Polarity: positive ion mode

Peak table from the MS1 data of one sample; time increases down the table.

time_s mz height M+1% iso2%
248 903.559 1.4e4 - -
248 727.247 1.3e4 - -
248 903.309 1.3e4 64 -
248 608.057 1.3e4 179 -
248 727.446 1.2e4 38 -
248 726.657 1.1e4 - -
248 893.540 9.2e3 60 -
248 726.055 8.8e3 - -
248 727.049 8.6e3 - -
248 904.551 8.4e3 64 -
248 727.650 8.2e3 - -
248 903.058 7.5e3 66 71
248 605.378 6.8e3 102 -
248 904.302 6.7e3 119 -
248 728.241 5.6e3 - -
248 605.213 5.5e3 - -
248 915.306 5.1e3 132 -
248 612.201 4.2e3 - -
248 598.378 4.1e3 - -
248 894.780 3.7e3 - -
248 619.374 3.5e3 102 -
248 727.848 3.4e3 - -
249 615.725 2.1e4 - -
249 616.384 1.9e4 75 -
249 616.217 1.8e4 117 -
249 735.261 1.5e4 - -
249 735.060 1.4e4 - -
249 914.567 1.1e4 - -
249 914.315 1.1e4 66 -
249 615.391 1.1e4 - -
249 617.210 1.1e4 38 -
249 736.053 1.1e4 - -
249 736.253 1.0e4 40 -
249 616.060 1.0e4 - -
249 735.460 9.7e3 - -
249 605.555 8.0e3 - -
249 734.860 7.6e3 - -
249 735.854 7.2e3 58 -
249 915.558 7.0e3 84 -
249 613.541 6.0e3 - -
249 613.058 5.9e3 - -
249 914.063 5.8e3 - -
249 736.453 5.7e3 - -
249 726.858 5.4e3 - -
249 735.662 4.8e3 - -
249 610.702 4.6e3 - -
249 619.209 4.3e3 82 -
249 611.706 4.2e3 76 -
249 728.043 4.1e3 - -
249 606.038 3.9e3 136 -
249 626.712 3.8e3 - -
249 731.856 3.1e3 - -
249 613.210 3.1e3 - -
249 623.063 2.0e4 61 -
249 623.721 2.0e4 58 -
249 622.895 1.8e4 85 -
249 743.868 1.4e4 - -
249 744.067 1.2e4 - -
249 925.323 1.0e4 72 -
249 925.572 1.0e4 - -
249 744.856 9.7e3 - -
249 622.726 9.6e3 - -
249 745.057 9.5e3 45 -
249 744.267 8.8e3 - -
249 620.223 7.7e3 - -
249 926.561 6.7e3 67 -
249 743.665 6.7e3 - -
249 744.659 6.4e3 - -
249 623.394 6.3e3 - -
249 628.220 5.5e3 - -
249 737.046 5.2e3 - -
249 753.466 5.2e3 - -
249 926.316 5.2e3 134 -
249 925.070 4.9e3 82 91
249 621.048 4.2e3 - -
249 621.217 3.9e3 - -
249 753.277 3.8e3 - -
249 613.377 3.8e3 154 -
249 537.191 3.6e3 - -
249 988.646 3.5e3 - -
249 634.219 3.3e3 - -
249 731.652 3.3e3 - -
249 632.714 3.3e3 - -
249 630.232 1.6e4 80 -
249 631.056 1.6e4 72 -
249 752.872 1.1e4 - -
249 630.070 9.1e3 177 -
249 753.865 8.8e3 - -
249 753.071 8.3e3 - -
249 936.328 8.2e3 85 -
249 745.257 6.0e3 - -
249 937.567 5.9e3 66 -
249 937.816 5.7e3 - -
249 620.052 5.4e3 - -
249 754.064 5.4e3 - -
249 543.485 5.0e3 - -
249 936.079 5.0e3 168 -
249 762.270 4.9e3 - -
249 627.390 4.8e3 101 -
249 543.628 4.5e3 - -
249 947.080 4.2e3 170 -
249 634.897 4.1e3 - -
249 948.326 3.9e3 147 -
249 543.770 3.8e3 - -
249 544.193 3.6e3 - -
249 749.257 3.1e3 - -
250 637.737 1.4e4 - -
250 637.572 1.4e4 67 -
250 638.397 1.4e4 73 -
250 752.672 1.0e4 - -
250 630.893 1.0e4 162 -
250 638.229 9.6e3 142 -
250 761.675 9.3e3 68 -
250 947.337 7.6e3 68 -
250 761.877 7.0e3 - -
250 638.074 6.3e3 - -
250 762.469 6.2e3 - -
250 637.403 6.2e3 - -
250 639.392 6.2e3 52 -
250 762.870 5.8e3 - -
250 549.772 5.4e3 - -
250 634.729 5.1e3 - -
250 549.918 4.8e3 - -
250 770.680 4.8e3 - -
250 556.775 4.4e3 - -
250 642.235 4.4e3 - -
250 752.470 4.1e3 - -
250 549.628 3.6e3 - -
250 555.500 3.6e3 - -
250 550.483 3.5e3 - -
250 754.853 3.5e3 - -
250 550.624 3.4e3 - -
250 282.907 3.3e3 - -
250 635.389 3.2e3 - -
250 770.881 3.1e3 - -
250 500.322 1.9e4 23 -
250 698.445 1.8e4 31 -
250 645.078 1.3e4 - -
250 645.733 1.1e4 66 -
250 644.908 1.1e4 84 -
250 684.431 1.1e4 31 -
250 770.283 7.7e3 - -
250 958.593 6.8e3 - -
250 771.272 6.4e3 - -
250 771.078 6.3e3 - -
250 958.341 6.2e3 - -
250 771.474 5.8e3 - -
250 959.830 5.6e3 - -
250 644.739 5.6e3 - -
250 556.205 5.3e3 - -
250 780.077 4.8e3 - -
250 556.062 4.7e3 - -
250 959.582 4.5e3 - -
250 377.705 4.2e3 - -
250 771.673 4.0e3 - -
250 556.349 3.9e3 - -
250 556.913 3.8e3 - -
250 645.408 3.7e3 - -
250 779.483 3.6e3 - -
250 555.921 3.5e3 - -
250 770.081 3.3e3 - -
250 540.590 1.7e4 - -
250 658.415 1.6e4 52 50
250 738.932 1.0e4 - -
250 482.308 1.0e4 28 -
250 653.072 9.7e3 60 -
250 684.425 9.7e3 35 -
250 652.247 9.5e3 97 -
250 239.966 8.8e3 - -
250 522.575 7.7e3 - -
250 558.916 7.1e3 - -
250 969.600 6.5e3 - -
250 568.640 6.3e3 47 -
250 652.907 6.0e3 156 -
250 779.084 5.8e3 - -
250 969.347 5.8e3 71 -
250 562.495 5.6e3 - -
250 779.285 5.3e3 - -
250 653.901 5.2e3 63 -
250 562.354 4.9e3 - -
250 980.604 4.5e3 76 -
250 464.299 4.4e3 - -
250 780.280 4.4e3 - -
250 563.062 4.4e3 - -
250 562.636 4.0e3 - -
250 661.237 4.0e3 71 -
250 568.082 3.9e3 - -
250 561.789 3.9e3 - -
250 779.883 3.8e3 - -
250 563.206 3.6e3 - -
250 970.587 3.5e3 - -
250 649.580 3.5e3 - -
250 780.478 3.4e3 - -
250 562.209 3.3e3 - -
250 562.924 3.3e3 - -
250 649.405 3.1e3 - -
251 659.587 9.8e3 65 -
251 659.754 9.7e3 - -
251 568.784 6.3e3 - -
251 660.241 6.0e3 122 -
251 788.091 5.4e3 73 -
251 652.083 5.3e3 181 -
251 568.927 5.0e3 - -
251 667.580 4.9e3 114 -
251 567.936 4.7e3 - -
251 574.930 4.4e3 - -
251 787.892 4.4e3 - -
251 660.086 4.2e3 - -
251 797.096 4.1e3 - -
251 980.354 4.1e3 86 -
251 574.224 4.0e3 - -
251 788.883 4.0e3 - -
251 561.932 3.8e3 - -
251 991.361 3.8e3 87 -
251 569.496 3.6e3 - -
251 788.293 3.5e3 - -
251 575.640 3.3e3 - -
251 568.500 3.3e3 - -
251 656.744 3.3e3 63 -
251 569.350 3.2e3 - -
251 730.430 3.2e3 - -
251 656.907 3.2e3 - -
251 732.451 1.5e4 26 24
251 667.091 9.0e3 - -
251 667.747 6.8e3 51 -
251 666.920 6.5e3 102 -
251 575.076 5.9e3 - -
251 674.258 5.8e3 76 -
251 581.220 4.7e3 - -
251 581.362 4.7e3 - -
251 797.887 4.7e3 - -
251 796.900 4.5e3 - -
251 668.740 4.4e3 - -
251 796.701 4.0e3 - -
251 580.656 3.9e3 - -
251 575.783 3.9e3 - -
251 668.079 3.8e3 94 -
251 574.792 3.8e3 - -
251 991.606 3.7e3 75 -
251 574.365 3.7e3 - -
251 575.214 3.6e3 - -
251 581.506 3.4e3 - -
251 666.752 3.3e3 - -
251 797.690 3.1e3 - -
251 675.252 5.4e3 - -
251 681.598 4.7e3 62 -
251 681.763 4.7e3 76 -
251 587.510 4.7e3 - -
251 586.945 3.9e3 - -
251 587.796 3.8e3 - -
251 805.697 3.7e3 - -
251 682.421 3.7e3 94 -
251 586.799 3.3e3 - -
252 593.801 4.6e3 49 -
252 587.652 4.5e3 - -
252 689.761 3.9e3 53 -
252 689.930 3.5e3 - -
252 688.930 3.5e3 75 -
252 689.104 3.2e3 - -
252 593.943 4.0e3 - -
252 856.175 3.3e3 - -
252 702.439 5.8e3 - -
253 471.183 9.4e3 - -
253 261.110 6.5e3 - -
253 357.136 3.6e3 - -
254 768.427 3.5e3 - -
254 257.975 4.6e3 27 -
254 239.969 8.7e3 - -
255 219.896 3.5e3 - -
255 307.180 7.1e3 24 -
255 314.135 5.2e3 - -
256 479.141 2.1e4 19 102
256 247.244 1.8e4 - -
256 470.136 3.2e3 - -
257 724.422 1.8e4 32 -
257 544.347 1.2e4 27 -
257 290.074 9.0e3 13 43
257 282.903 3.6e3 - -
257 732.452 4.8e3 39 -
258 398.341 2.4e4 25 -
258 202.215 1.0e4 13 -
259 272.936 8.4e3 - -
259 714.440 4.3e3 31 -
259 245.138 4.6e3 - -
260 239.969 9.4e3 - -
260 199.182 2.1e4 11 -
260 262.236 4.8e3 - -
261 282.907 3.5e3 - -
262 684.430 3.2e3 41 -
262 717.080 2.0e4 - -
262 558.792 1.6e4 - -
262 754.412 1.3e4 32 14
262 722.464 4.9e3 54 -
262 540.351 4.4e3 29 -
262 718.221 4.0e3 - -
263 412.317 5.2e3 - -
264 118.065 8.3e3 - -
264 245.138 7.8e3 - -
264 246.151 1.4e4 - -
264 163.075 3.9e3 - -
264 752.452 7.1e3 38 -
265 732.487 2.0e4 35 -
265 572.378 6.0e3 31 -
265 754.469 6.6e3 - -
265 556.384 3.6e3 34 -
266 741.454 2.1e4 - -
266 583.365 5.7e3 - -
266 282.903 3.7e3 - -
267 239.966 1.0e4 - -
267 219.896 3.6e3 - -
267 730.435 5.6e3 40 -
268 255.945 1.9e4 - -
269 901.827 3.8e3 - -
270 257.975 4.8e3 - -
270 192.138 3.3e3 - -
271 101.950 7.1e3 - -
271 231.908 6.1e3 - -
271 280.098 5.6e3 - -
271 151.035 5.5e3 - -
271 100.112 3.7e3 - -
271 216.950 3.2e3 - -
271 732.450 7.1e3 29 19
272 218.151 4.2e3 - -
272 748.480 1.0e4 35 -
273 557.218 3.3e3 - -
274 171.992 4.1e3 - -
274 257.975 4.8e3 - -
275 118.122 8.3e3 - -
275 257.979 5.1e3 - -
276 287.173 1.1e4 - -
276 265.190 4.1e3 - -
277 301.075 5.0e3 19 -
277 316.248 9.6e3 16 -
277 367.136 9.4e3 16 -
277 732.453 5.1e3 - -
278 730.471 8.2e3 34 -
278 572.379 5.1e3 - -
278 282.903 3.9e3 - -
279 250.177 1.1e4 14 -
279 542.367 1.4e4 26 -
279 282.907 3.6e3 - -
280 118.065 8.7e3 13 -
280 362.195 4.4e3 26 -
281 219.896 4.3e3 - -
282 142.976 2.5e4 - -
282 271.188 9.7e3 - -
282 272.933 9.6e3 - -
282 90.526 4.6e3 - -
282 271.184 9.3e3 - -
283 344.212 4.6e3 - -
283 219.899 3.7e3 - -
284 308.125 4.4e3 22 -
284 73.532 3.2e3 - -
285 156.041 5.4e3 16 -
286 128.951 1.4e4 - -
286 158.027 1.9e4 - -
287 118.065 9.1e3 - -
287 359.289 6.6e3 21 -
287 282.903 3.7e3 - -
287 260.166 4.3e3 - -
288 282.907 4.0e3 - -
288 239.966 1.0e4 - -
289 353.156 3.4e3 - -
290 219.896 4.3e3 - -
291 208.943 4.6e3 - -
291 260.925 3.2e3 - -
291 309.132 7.2e3 17 -
291 475.243 3.3e3 - -
292 255.157 4.0e3 - -
292 158.961 8.8e3 - -
292 412.423 3.2e3 29 -
293 282.907 3.7e3 - -
294 171.140 3.3e3 - -
294 90.526 4.3e3 - -
295 130.967 2.3e4 - -
296 118.065 9.7e3 - -
296 318.298 4.0e3 22 -
298 90.526 4.5e3 - -
298 185.022 4.1e3 - -
298 176.971 3.1e3 - -
299 288.291 9.2e3 18 -
299 245.080 4.8e3 - -
299 282.903 3.9e3 - -
299 358.228 3.2e3 - -
299 385.306 8.2e3 - -
300 184.002 1.1e4 - -
301 280.098 6.1e3 - -
301 192.942 3.8e3 - -
301 167.012 1.8e4 - -
301 167.549 3.4e3 - -
303 254.249 5.1e3 - -
303 272.257 7.8e3 - -
304 257.975 4.0e3 - -
306 82.014 3.9e3 - -
306 443.233 6.3e3 29 -
306 535.205 1.0e4 26 100
306 318.106 8.6e3 15 50
307 244.264 5.5e3 17 -
309 713.405 1.0e4 34 7
309 282.907 3.8e3 - -
